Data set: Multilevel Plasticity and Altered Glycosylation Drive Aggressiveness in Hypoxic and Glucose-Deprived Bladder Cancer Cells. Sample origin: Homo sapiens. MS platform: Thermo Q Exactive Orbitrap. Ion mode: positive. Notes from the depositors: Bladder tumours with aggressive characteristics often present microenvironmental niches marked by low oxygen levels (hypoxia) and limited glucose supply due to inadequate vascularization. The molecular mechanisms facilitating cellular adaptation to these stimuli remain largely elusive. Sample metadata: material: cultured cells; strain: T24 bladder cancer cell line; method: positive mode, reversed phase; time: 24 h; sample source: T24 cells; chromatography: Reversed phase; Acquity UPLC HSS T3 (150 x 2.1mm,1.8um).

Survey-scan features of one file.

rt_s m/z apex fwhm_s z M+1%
66 132.9301 8.3e4 37 - -
66 265.9653 8.2e4 17 - -
66 145.9560 7.8e4 27 - -
66 130.9772 6.4e4 17 - -
66 129.1387 5.2e4 7 - -
66 110.5222 5.2e4 9 - -
66 318.8993 4.9e4 7 - -
67 130.9331 2.1e5 32 - -
67 186.0086 1.3e5 13 - -
67 154.9612 1.3e5 17 - -
67 93.0132 1.0e5 23 - -
67 239.1616 7.3e4 29 - -
67 129.9348 6.8e4 34 - -
67 90.0091 6.0e4 13 - -
67 148.9435 5.6e4 15 - -
67 317.1148 4.5e4 9 - -
69 162.9926 1.5e5 15 - -
69 224.9480 1.3e5 13 - -
69 154.9417 1.3e5 21 - -
69 211.9405 8.5e4 36 - -
69 204.9091 8.2e4 19 - -
69 143.4532 6.6e4 12 - -
69 162.9474 5.8e4 12 - -
69 242.9496 5.7e4 9 - -
69 112.1124 5.7e4 33 - -
69 185.1146 5.4e4 12 - -
69 117.9908 5.3e4 13 - -
70 241.0682 1.6e5 33 - -
70 232.9052 8.6e4 8 - -
70 302.1442 8.2e4 59 - -
70 170.9814 8.0e4 38 - -
70 101.0037 6.6e4 12 - -
70 173.9805 5.6e4 5 - -
70 165.1274 5.0e4 7 - -
71 135.9805 1.7e5 13 - -
71 210.9233 1.4e5 13 - -
71 252.9700 1.1e5 33 - -
71 141.9645 9.3e4 8 - -
71 173.9848 9.0e4 62 - -
71 322.8705 6.6e4 7 - -
